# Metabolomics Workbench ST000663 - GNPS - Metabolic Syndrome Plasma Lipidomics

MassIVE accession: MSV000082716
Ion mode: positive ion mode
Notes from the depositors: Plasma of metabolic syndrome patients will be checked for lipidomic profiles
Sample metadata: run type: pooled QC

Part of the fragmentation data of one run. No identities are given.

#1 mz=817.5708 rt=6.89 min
# STRONG (over 30%)
817.5733
# MEDIUM (5 to 30%)
184.0745	502.3279	506.3488	526.3244	675.4453	786.6176	787.5871	810.5966	812.6298
# WEAK (up to 5%)
125.0084	185.0799	187.0815	214.0805	214.0903	506.3843	526.3445	603.5390	787.6011	789.6065	811.6060	813.6147

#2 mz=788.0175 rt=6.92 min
# STRONG (over 30%)
184.0728	185.0755
# MEDIUM (5 to 30%)
125.0002	785.0702
# WEAK (up to 5%)
86.0980	184.9620

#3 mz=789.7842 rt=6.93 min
# STRONG (over 30%)
184.0730	185.0758	186.0771
# MEDIUM (5 to 30%)
787.0710

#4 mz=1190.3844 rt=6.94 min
# STRONG (over 30%)
786.5958	808.5770	1190.3746
# MEDIUM (5 to 30%)
184.0714	774.5959	787.6019
# WEAK (up to 5%)
749.5051

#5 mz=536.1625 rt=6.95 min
# STRONG (over 30%)
281.0503	415.0354	503.1063	536.1641
# MEDIUM (5 to 30%)
147.0653	149.0442	221.0839	265.0201	299.0599	326.9650	341.0162	519.1380
# WEAK (up to 5%)
223.0628

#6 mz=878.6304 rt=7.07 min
# STRONG (over 30%)
780.6707	798.6829	878.6248
# MEDIUM (5 to 30%)
184.0777	264.2690	600.6094	618.6085	778.1794	780.6223	796.5821	818.5471	820.6251	860.6344
# WEAK (up to 5%)
652.5493	820.5518

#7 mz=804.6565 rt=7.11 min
# STRONG (over 30%)
746.6019
# MEDIUM (5 to 30%)
184.0728

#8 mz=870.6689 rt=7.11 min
# STRONG (over 30%)
812.6102
# MEDIUM (5 to 30%)
184.0735	870.6666

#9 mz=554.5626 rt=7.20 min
# STRONG (over 30%)
265.2718	536.5308
# MEDIUM (5 to 30%)
264.2682	266.2748	518.5220
# WEAK (up to 5%)
283.2826	506.5222	535.5294

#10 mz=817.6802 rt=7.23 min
# STRONG (over 30%)
184.0725	817.6713
# MEDIUM (5 to 30%)
759.5710
# WEAK (up to 5%)
451.3300	465.3317	465.3484	758.5837	759.6071	759.6499	788.6096	799.6625

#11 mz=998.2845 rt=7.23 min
# STRONG (over 30%)
355.0692	371.1004	429.0877	445.1187	963.2471	998.2810
# MEDIUM (5 to 30%)
281.0509	341.0177	503.1059	519.1369
# WEAK (up to 5%)
221.0840	223.0633	266.9984	297.0818	299.0613	359.0281	415.0355

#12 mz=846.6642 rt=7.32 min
# STRONG (over 30%)
788.6135
# MEDIUM (5 to 30%)
184.0728	846.6571

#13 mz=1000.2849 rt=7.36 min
# STRONG (over 30%)
1000.2840
# MEDIUM (5 to 30%)
355.0698	357.0676	371.1024	372.1024	373.1005	429.0896	431.0854	445.1183	965.2468
# WEAK (up to 5%)
281.0497	341.0166	342.0202	343.0124	356.0710	430.0883	446.1202	447.1175	503.1059	504.1052	505.1022	521.1409

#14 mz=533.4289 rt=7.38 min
# STRONG (over 30%)
143.0155	516.4149
# MEDIUM (5 to 30%)
144.0196	329.2143	330.2167	515.4065	533.4346
# WEAK (up to 5%)
55.0208	115.0224	161.0286

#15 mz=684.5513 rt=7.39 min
# STRONG (over 30%)
337.2793	387.2908	649.5121	667.5303	684.5505
# MEDIUM (5 to 30%)
215.1779	221.0848	263.2411	295.2444	313.2542	335.2551	341.0201	355.0654	411.3088	429.0766	429.0961	509.4497	624.3296	643.2870	667.4312
# WEAK (up to 5%)
145.1040	363.2944

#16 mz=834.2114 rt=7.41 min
# STRONG (over 30%)
355.0690	371.1001	834.2105
# MEDIUM (5 to 30%)
184.0732	281.0495	341.0176	429.0882	445.1179	650.5800	774.5641
# WEAK (up to 5%)
185.0759	223.0629	266.9990	285.0081	297.0816	299.0634	359.0289	447.0944

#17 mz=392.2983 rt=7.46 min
# STRONG (over 30%)
149.0237	150.0274
# MEDIUM (5 to 30%)
167.0354	168.0381

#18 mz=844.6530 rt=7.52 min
# STRONG (over 30%)
786.5961
# MEDIUM (5 to 30%)
184.0729	369.3513	661.5500	682.6313	785.5419
# WEAK (up to 5%)
664.6210

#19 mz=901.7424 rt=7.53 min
# STRONG (over 30%)
814.6287
# MEDIUM (5 to 30%)
184.0738	901.7352
# WEAK (up to 5%)
843.6500

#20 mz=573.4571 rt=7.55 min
# STRONG (over 30%)
59.0619	538.4858
# MEDIUM (5 to 30%)
299.2579	300.2536	300.2720	313.2666	313.2812	314.2750

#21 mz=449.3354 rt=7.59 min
# STRONG (over 30%)
59.0633	419.3087	449.3363
# MEDIUM (5 to 30%)
59.0886	240.0337	262.2520	410.3056	419.3422	419.8062

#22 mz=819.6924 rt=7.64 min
# STRONG (over 30%)
819.6895
# MEDIUM (5 to 30%)
184.0732	622.6073	640.6204	760.6119	802.6726
# WEAK (up to 5%)
604.6044	630.6182	636.6271	657.6071	761.5552	761.5808	766.5165	773.5715	790.1050	790.1188	817.0922

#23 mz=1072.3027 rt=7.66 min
# STRONG (over 30%)
355.0693	371.1008	429.0879	445.1190	1037.2650	1072.2996
# MEDIUM (5 to 30%)
266.9988	281.0513	297.0822	299.0613	341.0174	503.1063	519.1373	577.1235
# WEAK (up to 5%)
221.0844	223.0634	359.0276	415.0359	799.1793	815.2086	1021.2345	1068.8530

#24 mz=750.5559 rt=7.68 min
# STRONG (over 30%)
750.5575
# MEDIUM (5 to 30%)
88.1130	184.0728
# WEAK (up to 5%)
185.0777	186.0732	748.4101

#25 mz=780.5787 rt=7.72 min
# STRONG (over 30%)
389.3045	780.5822
# MEDIUM (5 to 30%)
392.2885	512.3182	639.5712
# WEAK (up to 5%)
466.3191	762.5668

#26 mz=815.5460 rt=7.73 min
# STRONG (over 30%)
184.0731
# MEDIUM (5 to 30%)
185.0769	186.0772
# WEAK (up to 5%)
797.6782

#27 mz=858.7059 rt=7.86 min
# STRONG (over 30%)
800.6480
# MEDIUM (5 to 30%)
184.0726	858.6984

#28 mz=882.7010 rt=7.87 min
# STRONG (over 30%)
824.6481
# MEDIUM (5 to 30%)
184.0742	882.7009

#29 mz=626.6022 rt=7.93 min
# STRONG (over 30%)
608.5970	626.6027
# MEDIUM (5 to 30%)
327.2874	328.2924	329.2899	332.3243	591.5166
# WEAK (up to 5%)
60.0503	115.9531	134.1080	265.2521	300.2823	304.2764	339.2856	560.5656	591.5449	608.5240	609.5497

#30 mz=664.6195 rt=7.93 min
# STRONG (over 30%)
646.6063	664.6115
# MEDIUM (5 to 30%)
264.2683	335.2613	369.3346	552.3246	608.3880	608.4045	629.5261	629.5433	629.5778	647.5556
# WEAK (up to 5%)
261.2235	282.2785	300.2948	367.3185	440.2014	496.2468	496.2620	628.5964	628.6172	647.6004

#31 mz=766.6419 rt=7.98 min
# STRONG (over 30%)
766.6524
# MEDIUM (5 to 30%)
184.0712	264.2720	588.6088	604.6010
# WEAK (up to 5%)
189.1608

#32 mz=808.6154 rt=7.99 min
# STRONG (over 30%)
667.5972
# MEDIUM (5 to 30%)
184.0733	337.2722	472.3492	625.5110	749.5090	749.6074
# WEAK (up to 5%)
420.3178

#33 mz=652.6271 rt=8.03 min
# STRONG (over 30%)
634.6100	652.6263
# MEDIUM (5 to 30%)
59.0634	337.2738	355.3212	617.5464
# WEAK (up to 5%)
263.2327	264.2683	286.2782	336.1937	337.3086	355.3441	357.3076	635.5598

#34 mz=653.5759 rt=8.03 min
# STRONG (over 30%)
59.0636	337.2725	338.2718	355.3268	356.3205	618.5565	635.6214	653.5831
# MEDIUM (5 to 30%)
264.2648	287.2759	338.2878	617.6226	635.6033
# WEAK (up to 5%)
577.5543

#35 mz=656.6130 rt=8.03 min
# STRONG (over 30%)
638.6037	656.6172
# MEDIUM (5 to 30%)
282.2765	591.3710
# WEAK (up to 5%)
265.2492	281.0188	309.0479	592.6017	620.5889	639.4325

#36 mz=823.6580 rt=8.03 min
# STRONG (over 30%)
823.6604
# MEDIUM (5 to 30%)
640.5972	764.5868

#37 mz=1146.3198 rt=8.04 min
# STRONG (over 30%)
355.0696	371.1009	429.0881	445.1197	1111.2853	1146.3201
# MEDIUM (5 to 30%)
281.0518	297.0825	341.0183	503.1074	519.1385	577.1263	1095.2516
# WEAK (up to 5%)
221.0844	223.0639	266.9998	299.0619	359.0277	415.0379	651.1453	889.2271	1142.6340

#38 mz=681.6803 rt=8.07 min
# STRONG (over 30%)
664.4540	681.6866
# MEDIUM (5 to 30%)
88.1137	495.2593	496.2684	552.3341	594.5762	608.3804	608.4043
# WEAK (up to 5%)
264.2682	551.3202	551.3481	607.3885	663.6275

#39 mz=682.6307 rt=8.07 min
# STRONG (over 30%)
88.1118	664.6182	665.4496	665.5562	682.6237
# MEDIUM (5 to 30%)
282.2719	301.1468	496.2734	553.3179	577.5788	608.3849	609.3799	609.3988	665.5768

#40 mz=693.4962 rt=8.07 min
# STRONG (over 30%)
321.2087	633.4781	693.4928
# MEDIUM (5 to 30%)
295.1952	313.2084	339.2187
# WEAK (up to 5%)
377.2444	395.2470

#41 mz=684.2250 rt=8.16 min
# STRONG (over 30%)
341.0170	355.0693	429.0859
# MEDIUM (5 to 30%)
207.0312	221.0850	266.9977	281.0506	359.0285	400.9834
# WEAK (up to 5%)
295.1036

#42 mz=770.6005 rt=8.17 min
# STRONG (over 30%)
770.5998
# MEDIUM (5 to 30%)
337.2734	434.3380	629.5849
# WEAK (up to 5%)
184.0727	336.3596	460.2784

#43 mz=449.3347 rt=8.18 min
# STRONG (over 30%)
59.0632
# MEDIUM (5 to 30%)
222.7853	227.1688	249.9463
# WEAK (up to 5%)
222.8917

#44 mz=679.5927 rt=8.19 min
# STRONG (over 30%)
679.5895
# MEDIUM (5 to 30%)
59.0622	577.3197	668.5828
# WEAK (up to 5%)
661.6389	662.4341

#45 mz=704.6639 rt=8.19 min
# STRONG (over 30%)
704.6669
# MEDIUM (5 to 30%)
59.0633
# WEAK (up to 5%)
184.0743	264.2639	282.2818	628.5994	646.6079	686.5640

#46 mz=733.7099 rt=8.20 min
# STRONG (over 30%)
88.1137	184.0720	313.2753	592.5740	628.6114	733.7184
# MEDIUM (5 to 30%)
185.0856	314.2724	314.2794	420.3202	420.3381	421.3176	429.1199	646.5892	680.5863
# WEAK (up to 5%)
264.2753	598.5847	646.6179

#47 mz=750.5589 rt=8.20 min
# STRONG (over 30%)
750.5556
# MEDIUM (5 to 30%)
88.1142
# WEAK (up to 5%)
163.0781	184.0694	184.0793	343.1483	688.5494	733.4999

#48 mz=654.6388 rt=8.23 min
# STRONG (over 30%)
619.5557	637.3041	654.6399
# MEDIUM (5 to 30%)
59.0658	318.3008	618.5981	636.6284
# WEAK (up to 5%)
264.2763	282.2757	300.2954

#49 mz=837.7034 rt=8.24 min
# STRONG (over 30%)
654.6118	778.6055

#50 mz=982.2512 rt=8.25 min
# STRONG (over 30%)
982.2518
# MEDIUM (5 to 30%)
341.0165	355.0692	371.1002	429.0866	445.1180
# WEAK (up to 5%)
223.0631	266.9991	281.0503	297.0811	299.0612	359.0273	503.1056	519.1360

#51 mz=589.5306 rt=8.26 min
# STRONG (over 30%)
59.0647
# MEDIUM (5 to 30%)
221.1155	589.5281

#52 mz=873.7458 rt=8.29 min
# STRONG (over 30%)
815.6927
# MEDIUM (5 to 30%)
184.0729	786.5955	814.5873	873.7477

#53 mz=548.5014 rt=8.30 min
# STRONG (over 30%)
149.0587	419.3514	475.4118	548.5090
# MEDIUM (5 to 30%)
107.0494	163.1096	167.0715	219.1758	419.3793	531.4047	531.4647
# WEAK (up to 5%)
121.0660	468.3857

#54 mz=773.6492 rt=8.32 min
# STRONG (over 30%)
632.6323	773.6448
# MEDIUM (5 to 30%)
184.0735	264.2688	614.6208	755.6329
# WEAK (up to 5%)
392.3898

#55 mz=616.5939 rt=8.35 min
# STRONG (over 30%)
616.5896
# MEDIUM (5 to 30%)
102.1285	250.2569	262.2670	264.2651	581.5513

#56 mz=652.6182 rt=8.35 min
# STRONG (over 30%)
634.6081	652.6177
# MEDIUM (5 to 30%)
280.2632	298.2740	339.2857	353.3056	355.3177	617.5483
# WEAK (up to 5%)
262.2489	316.2854	337.2741	339.3056	354.3705	616.5800	635.5410

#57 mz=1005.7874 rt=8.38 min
# STRONG (over 30%)
282.2804	308.2935	988.7659
# MEDIUM (5 to 30%)
583.5052	609.5259	748.5171	1005.7980
# WEAK (up to 5%)
609.5010	970.7620

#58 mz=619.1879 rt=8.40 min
# STRONG (over 30%)
207.0293	223.0637	225.0409	266.9935	281.0488	341.0146	355.0704	371.1044	429.0820	445.1226
# MEDIUM (5 to 30%)
149.0466	191.0059	221.0795	263.2539	285.0072	297.0777	299.0523	503.1031	619.1918

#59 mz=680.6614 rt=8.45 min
# STRONG (over 30%)
680.6591
# MEDIUM (5 to 30%)
59.0628	551.3260	607.3906	662.6390	663.4501
# WEAK (up to 5%)
264.2698	296.2952	495.2616	604.5916	622.6090	644.6284

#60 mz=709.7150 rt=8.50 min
# STRONG (over 30%)
88.1126	709.7141
# MEDIUM (5 to 30%)
264.2661	604.5983
# WEAK (up to 5%)
622.6115	622.6410
